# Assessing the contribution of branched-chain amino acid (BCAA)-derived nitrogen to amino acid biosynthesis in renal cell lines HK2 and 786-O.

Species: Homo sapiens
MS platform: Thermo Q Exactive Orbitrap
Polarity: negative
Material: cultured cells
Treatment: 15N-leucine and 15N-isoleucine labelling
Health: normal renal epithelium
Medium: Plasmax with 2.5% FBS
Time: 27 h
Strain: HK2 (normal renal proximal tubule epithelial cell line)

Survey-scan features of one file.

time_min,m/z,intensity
1.42,269.248,1.2e5
1.42,241.056,1.2e5
1.42,327.232,1.0e5
1.42,328.230,9.2e4
1.42,279.232,8.4e4
1.42,305.215,7.8e4
1.42,371.065,7.8e4
1.42,149.009,7.5e4
1.42,391.153,7.2e4
1.42,267.232,7.0e4
1.42,355.249,5.8e4
1.42,329.248,5.6e4
1.42,358.241,4.9e4
1.44,313.078,6.9e5
1.44,209.085,4.7e5
1.44,720.496,4.7e5
1.44,700.527,4.3e5
1.44,726.543,3.3e5
1.44,699.493,2.6e5
1.44,379.154,2.4e5
1.44,297.242,2.1e5
1.44,253.216,1.9e5
1.44,599.357,1.9e5
1.44,671.416,1.7e5
1.44,269.130,1.7e5
1.44,257.175,1.6e5
1.44,284.222,1.5e5
1.44,141.923,1.4e5
1.44,337.053,1.4e5
1.44,241.217,1.4e5
1.44,314.077,1.3e5
1.44,136.863,1.2e5
1.44,269.211,1.1e5
1.44,672.496,1.1e5
1.44,536.504,1.1e5
1.44,315.074,9.7e4
1.44,345.227,9.6e4
1.44,313.238,9.1e4
1.44,712.490,8.6e4
1.44,653.404,8.4e4
1.44,303.232,8.2e4
1.44,301.201,7.9e4
1.44,329.233,6.8e4
1.44,312.075,6.8e4
1.44,697.480,6.3e4
1.44,433.280,5.5e4
1.44,224.027,5.4e4
1.44,407.148,5.3e4
1.46,277.143,5.7e5
1.46,227.201,4.5e5
1.46,673.479,2.9e5
1.46,402.133,2.8e5
1.46,420.144,2.7e5
1.46,134.864,2.6e5
1.46,449.134,2.0e5
1.46,291.078,2.0e5
1.46,373.044,1.9e5
1.46,271.227,1.8e5
1.46,645.449,1.6e5
1.46,277.181,1.5e5
1.46,728.521,1.4e5
1.46,299.258,1.4e5
1.46,373.144,1.0e5
1.46,285.206,1.0e5
1.46,686.475,9.1e4
1.46,389.254,8.5e4
1.46,418.128,8.2e4
1.46,702.507,8.0e4
1.46,389.138,7.1e4
1.46,225.222,5.8e4
1.46,534.488,5.5e4
1.46,166.044,5.2e4
1.48,199.170,5.5e5
1.48,365.138,5.5e5
1.48,349.144,4.3e5
1.48,132.867,4.2e5
1.48,357.149,3.2e5
1.48,698.556,2.7e5
1.48,671.464,2.3e5
1.48,295.133,2.0e5
1.48,244.137,1.5e5
1.48,363.159,1.5e5
1.48,447.063,1.2e5
1.48,324.290,8.3e4
1.48,315.253,8.1e4
1.48,730.537,7.6e4
1.48,241.086,7.4e4
1.48,221.800,6.4e4
1.48,195.138,6.4e4
1.48,311.222,5.9e4
1.48,582.319,5.7e4
1.48,386.139,5.6e4
1.51,125.900,5.0e5
1.51,269.139,3.4e5
1.51,554.288,3.2e5
1.51,309.171,2.2e5
1.51,240.058,1.7e5
1.51,291.042,1.5e5
1.51,262.144,1.4e5
1.51,298.071,1.1e5
1.51,616.469,1.1e5
1.51,556.302,1.0e5
1.51,534.318,9.4e4
1.51,305.175,9.3e4
1.51,351.123,9.1e4
1.51,330.170,8.9e4
1.51,261.133,7.5e4
1.51,241.144,7.4e4
1.51,245.139,5.5e4
1.51,213.149,4.9e4
1.53,393.227,7.5e5
1.53,528.272,7.0e5
1.53,552.272,5.9e5
1.53,506.287,5.5e5
1.53,597.303,3.2e5
1.53,359.164,3.0e5
1.53,372.159,2.7e5
1.53,253.144,2.2e5
1.53,374.138,2.0e5
1.53,526.256,1.9e5
1.53,307.165,1.5e5
1.53,116.934,1.4e5
1.53,221.154,1.3e5
1.53,599.320,1.2e5
1.53,530.289,1.1e5
1.53,443.228,1.1e5
1.53,235.121,1.1e5
1.53,522.282,9.3e4
1.53,253.123,9.2e4
1.53,281.117,8.5e4
1.53,610.335,8.4e4
1.53,329.153,8.0e4
1.53,282.076,7.8e4
1.53,325.165,7.4e4
1.53,207.138,6.5e4
1.53,314.103,6.5e4
1.53,285.134,6.2e4
1.53,378.166,6.1e4
1.53,648.423,6.1e4
1.53,247.169,5.7e4
1.53,459.223,5.0e4
1.55,429.079,3.5e5
1.55,427.233,2.7e5
1.55,135.066,2.4e5
1.55,431.219,2.2e5
1.55,735.528,1.9e5
1.55,143.915,1.8e5
1.55,211.133,1.6e5
1.55,425.217,1.5e5
1.55,451.150,1.5e5
1.55,409.222,1.2e5
1.55,506.323,9.1e4
1.55,300.087,8.9e4
1.55,710.424,7.4e4
1.55,433.216,7.2e4
1.55,504.272,7.1e4
1.55,209.154,5.7e4
1.55,236.105,5.3e4
1.55,480.272,5.1e4
1.57,249.031,7.4e5
1.57,138.019,7.1e5
1.57,411.238,5.2e5
1.57,524.277,3.5e5
1.57,127.897,2.3e5
1.57,526.292,2.1e5
1.57,498.261,1.3e5
1.57,299.025,1.1e5
1.57,223.797,8.7e4
1.57,253.086,7.6e4
1.57,235.133,7.6e4
1.57,677.394,6.5e4
1.57,328.118,5.6e4
1.57,498.288,5.0e4
1.59,478.292,8.5e5
1.59,500.277,4.3e5
1.59,458.238,3.6e5
1.59,355.064,3.3e5
1.59,474.233,2.9e5
1.59,114.936,2.8e5
1.59,462.298,2.6e5
1.59,480.309,1.6e5
1.59,589.342,1.1e5
1.59,490.228,1.0e5
1.59,633.371,9.2e4
1.59,502.294,8.2e4
1.59,568.361,7.9e4
1.59,464.314,7.3e4
1.59,360.168,6.3e4
1.59,447.214,5.9e4
1.59,239.092,5.3e4
1.62,582.340,5.1e5
1.62,436.282,3.6e5
1.62,452.277,2.0e5
1.62,375.158,1.1e5
1.62,545.316,9.7e4
1.62,255.102,8.5e4
1.62,476.277,7.2e4
1.62,604.324,6.1e4
1.62,381.202,5.4e4
1.62,628.324,5.1e4
1.64,285.125,2.6e5
1.64,402.176,2.2e5
1.64,242.175,1.6e5
1.64,540.329,1.3e5
1.64,494.324,1.2e5
1.64,167.037,9.9e4
1.64,450.261,9.3e4
1.64,329.161,9.0e4
1.64,275.113,8.5e4
1.64,435.250,8.3e4
1.64,351.032,7.6e4
1.64,367.154,7.4e4
1.64,409.235,5.1e4
1.66,248.972,6.5e5
1.66,556.324,5.5e5
1.66,245.096,4.5e5
1.66,526.313,1.1e5
1.66,554.308,8.7e4
1.66,337.905,7.6e4
1.66,328.155,6.7e4
1.66,457.264,6.1e4
1.68,169.098,5.4e5
1.68,188.074,3.6e5
1.68,171.102,1.7e5
1.68,238.108,1.3e5
1.70,387.165,2.2e5
1.70,341.280,9.7e4
1.70,403.160,9.0e4
1.70,227.092,7.5e4
1.70,199.097,6.3e4
1.70,154.063,6.0e4
1.72,194.868,3.4e5
1.72,197.092,3.4e5
1.72,227.128,2.0e5
1.72,226.108,9.8e4
1.72,397.197,7.7e4
1.72,182.045,7.7e4
1.72,199.061,7.7e4
1.72,316.139,7.5e4
1.72,233.102,7.2e4
1.72,310.129,6.7e4
1.72,381.133,6.1e4
1.74,103.040,4.5e5
1.74,189.076,2.7e5
1.74,188.092,2.6e5
1.74,244.118,2.1e5
1.74,170.082,2.1e5
1.74,201.076,1.2e5
1.74,142.050,1.1e5
1.77,90.971,9.1e5
1.77,205.063,7.8e5
1.77,203.049,3.9e5
1.77,171.066,3.6e5
1.77,153.071,3.5e5
1.77,138.086,3.0e5
1.77,245.056,2.3e5
1.77,267.064,2.1e5
1.77,366.165,2.1e5
1.77,223.074,1.6e5
1.77,156.066,1.4e5
1.77,280.980,1.3e5
1.77,311.028,1.3e5
1.77,272.014,1.1e5
1.77,351.020,1.1e5
1.77,178.050,9.7e4
1.77,240.123,9.2e4
1.79,268.059,5.9e5
1.79,176.038,5.8e5
1.79,107.934,3.9e5
1.79,353.048,3.8e5
1.79,283.007,2.1e5
1.79,94.993,1.9e5
1.79,140.071,1.8e5
1.79,435.024,1.8e5
1.79,181.070,1.6e5
1.79,136.070,1.6e5
1.79,242.102,1.3e5
1.79,141.923,8.9e4
1.79,246.077,8.7e4
1.79,169.061,7.9e4
1.79,82.070,5.2e4
1.81,402.192,9.1e5
1.81,125.900,3.6e5
1.81,78.919,1.7e5
1.81,147.029,1.4e5
1.81,215.092,1.0e5
1.81,183.147,9.4e4
1.81,279.069,9.3e4
1.81,416.991,6.3e4
1.83,105.936,8.0e5
1.83,281.098,5.4e5
1.83,437.213,3.2e5
1.83,146.082,1.3e5
1.83,298.028,1.1e5
1.83,322.076,1.1e5
1.83,300.026,1.0e5
1.83,161.045,8.9e4
1.83,146.027,8.5e4
1.83,187.060,8.2e4
1.83,303.080,7.2e4
1.83,219.100,7.1e4
1.83,145.050,6.1e4
1.83,254.079,6.0e4
1.83,173.045,5.9e4
1.83,191.082,5.6e4
1.83,93.018,4.9e4
1.85,102.056,3.2e5
1.85,205.831,2.3e5
1.85,76.970,2.0e5
1.85,176.817,1.8e5
1.85,392.067,1.7e5
1.85,142.917,1.6e5
1.85,180.812,1.3e5
1.85,88.040,1.0e5
1.85,224.762,9.1e4
1.85,240.084,8.6e4
1.85,305.081,7.3e4
1.87,170.996,7.8e5
1.87,144.975,3.6e5
1.87,178.815,2.8e5
1.87,203.834,2.1e5
1.87,207.829,9.6e4
1.87,114.901,5.9e4
1.87,215.055,5.0e4
1.89,84.009,4.7e5
1.89,165.019,4.6e5
1.89,164.035,3.3e5
1.89,128.035,1.5e5
1.89,159.066,1.3e5
1.89,222.764,1.1e5
1.89,243.080,8.4e4
1.89,198.954,8.3e4
1.89,137.035,7.7e4
1.89,160.848,6.0e4
1.89,187.097,5.8e4
1.91,98.024,2.1e5
1.91,195.905,2.0e5
1.91,140.919,1.5e5
1.91,115.003,1.4e5
1.91,252.883,1.1e5
1.91,117.928,1.0e5
1.91,233.923,9.9e4
1.91,162.022,8.8e4
1.91,192.911,7.7e4
1.91,155.946,6.9e4
1.94,154.947,6.7e5
1.94,232.924,5.9e5
1.94,75.008,4.8e5
1.94,173.957,3.6e5
1.94,102.056,3.4e5
1.94,174.954,2.4e5
1.94,76.970,2.3e5
1.94,156.942,2.2e5
1.94,78.919,2.0e5
1.94,235.953,1.9e5
1.94,130.050,1.3e5
1.94,222.914,1.2e5
1.94,328.878,1.1e5
1.94,313.930,1.0e5
1.94,394.849,8.1e4
1.94,189.033,8.0e4
1.94,134.961,6.6e4
1.94,234.921,5.5e4
1.96,116.928,8.9e5
1.96,141.923,1.7e5
1.96,154.036,1.3e5
1.96,254.881,1.0e5
1.96,262.906,9.0e4
1.96,116.035,5.8e4
1.96,190.071,5.8e4
1.96,310.901,5.6e4
1.96,196.902,5.5e4
1.96,98.967,5.2e4
1.98,80.917,2.3e5
1.98,109.052,6.0e4
1.98,187.006,5.4e4
2.00,219.209,5.6e4
2.00,200.173,5.2e4
2.02,132.923,2.1e5
2.02,121.065,6.3e4
2.04,115.920,1.8e5
2.04,198.860,6.6e4
2.04,100.946,6.6e4
2.04,115.001,6.1e4
2.04,76.988,5.4e4
2.06,123.902,6.4e5
2.06,98.949,1.9e5
2.06,184.078,1.8e5
2.06,522.954,5.0e4
2.08,183.054,1.3e5
2.08,163.112,5.3e4
2.11,213.963,9.5e4
2.11,245.056,6.7e4
2.11,261.149,6.4e4
2.13,138.019,7.2e5
2.13,103.999,5.2e5
2.13,108.996,3.0e5
2.13,351.020,8.1e4
2.13,231.080,7.0e4
2.13,219.142,5.0e4
